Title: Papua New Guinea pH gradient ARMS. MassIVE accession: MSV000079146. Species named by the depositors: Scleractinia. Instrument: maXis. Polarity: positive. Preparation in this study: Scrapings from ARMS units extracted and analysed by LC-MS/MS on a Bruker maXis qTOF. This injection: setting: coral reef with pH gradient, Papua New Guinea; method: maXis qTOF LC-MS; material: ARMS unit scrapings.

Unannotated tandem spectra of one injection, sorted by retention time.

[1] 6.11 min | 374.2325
TALL (> 50 %): 314.209	332.221	374.233
MEDIUM (15–50 %): 116.842	144.078	155.049	171.088	175.155	176.106	177.125	188.919	204.102	213.161	221.111	229.198	240.135	257.186	273.129	286.214	287.213	303.194	304.203	310.882	325.292	333.224
SHORT (≤ 15 %): 109.104	129.980	131.081	176.017	178.157	189.091	204.137	230.151	282.279	285.185	302.209

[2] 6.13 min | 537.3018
TALL (> 50 %): 476.278	537.307
MEDIUM (15–50 %): 104.109	105.108	197.134	369.083	475.271	477.285
SHORT (≤ 15 %): 119.085	133.101	135.078	147.083	150.096	163.152	177.006	183.113	187.142	196.090	201.158	203.144	204.149	218.959	220.925	241.195	273.126	274.169	276.038	295.210	304.949	313.269	336.894	378.351	397.042	398.319	527.943	535.262

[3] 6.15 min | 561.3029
TALL (> 50 %): 561.305
SHORT (≤ 15 %): 104.110	122.071	132.099	134.088	147.117	167.103	183.067	189.048	211.153	229.147	242.966	246.050	247.952	262.927	279.045	288.930	311.177	324.869	329.061	347.163	351.202	399.170	417.939	424.179	438.263	440.240	456.208	463.317	464.170	470.231	478.179	499.279	507.504	527.201	559.378

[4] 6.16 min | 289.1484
TALL (> 50 %): 177.029	233.090
MEDIUM (15–50 %): 95.049	105.075	117.068	120.967	131.001	154.099	156.036	158.990	178.035	184.070	223.140	232.172	235.092	238.142	241.056	249.172	251.029	289.150
SHORT (≤ 15 %): 90.975	107.084	107.098	111.012	133.098	144.931	158.008	162.101	180.960	181.158	202.144	227.029	227.085	229.011	234.088	275.166

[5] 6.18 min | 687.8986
TALL (> 50 %): 575.368	576.373
MEDIUM (15–50 %): 139.116	289.155	478.304	508.796
SHORT (≤ 15 %): 110.072	216.924	226.953	227.184	278.149	288.927	321.246	359.225	361.197	398.893	410.213	411.217	417.199	421.131	423.244	447.363	452.895	479.317	496.007	517.909	537.305	558.348	559.426	577.377	593.555	640.827	685.339	685.412	686.285	687.905

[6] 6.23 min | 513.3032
TALL (> 50 %): 513.307
MEDIUM (15–50 %): 184.073	244.119	313.276
SHORT (≤ 15 %): 104.112	129.995	139.015	151.149	175.957	188.919	199.103	210.971	213.049	240.192	246.922	279.903	293.060	297.211	321.114	323.296	332.229	333.176	333.230	365.202	366.062	411.794	423.213	427.241	431.176	433.270	453.242	457.277	470.206	470.379	492.353	511.321

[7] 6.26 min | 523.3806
TALL (> 50 %): 184.072
MEDIUM (15–50 %): 236.149	523.386
SHORT (≤ 15 %): 98.989	119.086	131.090	159.113	185.072	186.077	193.089	212.204	216.118	216.991	227.172	230.006	237.151	243.007	253.100	259.224	275.163	276.925	300.814	305.144	307.143	336.895	350.758	354.810	400.253	455.277	461.263	476.254	520.267	520.317	521.273	521.339	521.389

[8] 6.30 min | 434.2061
TALL (> 50 %): 434.209
MEDIUM (15–50 %): 97.013	105.069	107.971	120.082	129.093	149.135	154.943	162.101	169.090	173.130	203.181	228.975	239.103	276.152	284.742	297.159	303.193	316.214	319.179	338.205	339.203	346.177	370.154	382.742	394.208	408.142	432.227
SHORT (≤ 15 %): 133.981	209.098	308.731	313.819	319.087	378.188	389.276	415.272

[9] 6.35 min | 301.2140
TALL (> 50 %): 162.947	184.073	210.966
MEDIUM (15–50 %): 91.058	104.109	104.131	107.086	117.069	118.920	121.022	121.068	125.003	136.931	139.029	141.074	146.012	147.122	155.112	163.142	167.106	170.111	171.117	172.952	175.029	182.086	183.108	185.098	192.957	194.982	201.124	216.978	226.018	237.111	240.032	258.042	301.211

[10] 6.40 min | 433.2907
TALL (> 50 %): 433.292
MEDIUM (15–50 %): 135.087	345.293	361.203
SHORT (≤ 15 %): 109.110	122.101	145.015	151.073	240.046	251.120	254.030	257.123	258.135	263.170	274.064	277.879	283.159	289.151	323.185	351.168	357.179	359.208	359.248	371.020	371.280	374.186	374.359	376.140	376.175	378.258	387.209	407.210	415.271	424.174	431.233	431.294

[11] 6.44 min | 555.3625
TALL (> 50 %): 555.368
MEDIUM (15–50 %): 275.202	291.152	313.273	365.213	483.163	495.358	510.288	552.372	553.340
SHORT (≤ 15 %): 91.055	94.107	121.101	138.062	168.072	203.173	229.135	233.089	239.240	240.229	300.904	314.281	327.248	337.106	359.238	364.255	404.184	472.167	495.294	496.349	512.421	513.295	537.364	548.573	552.386	553.395

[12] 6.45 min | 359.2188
TALL (> 50 %): 359.220
SHORT (≤ 15 %): 109.062	135.078	137.131	145.099	149.094	162.916	177.165	178.067	198.018	221.189	232.087	233.150	245.217	275.133	281.230	298.251	301.214	302.175	313.090	313.115	317.192	341.212	342.179
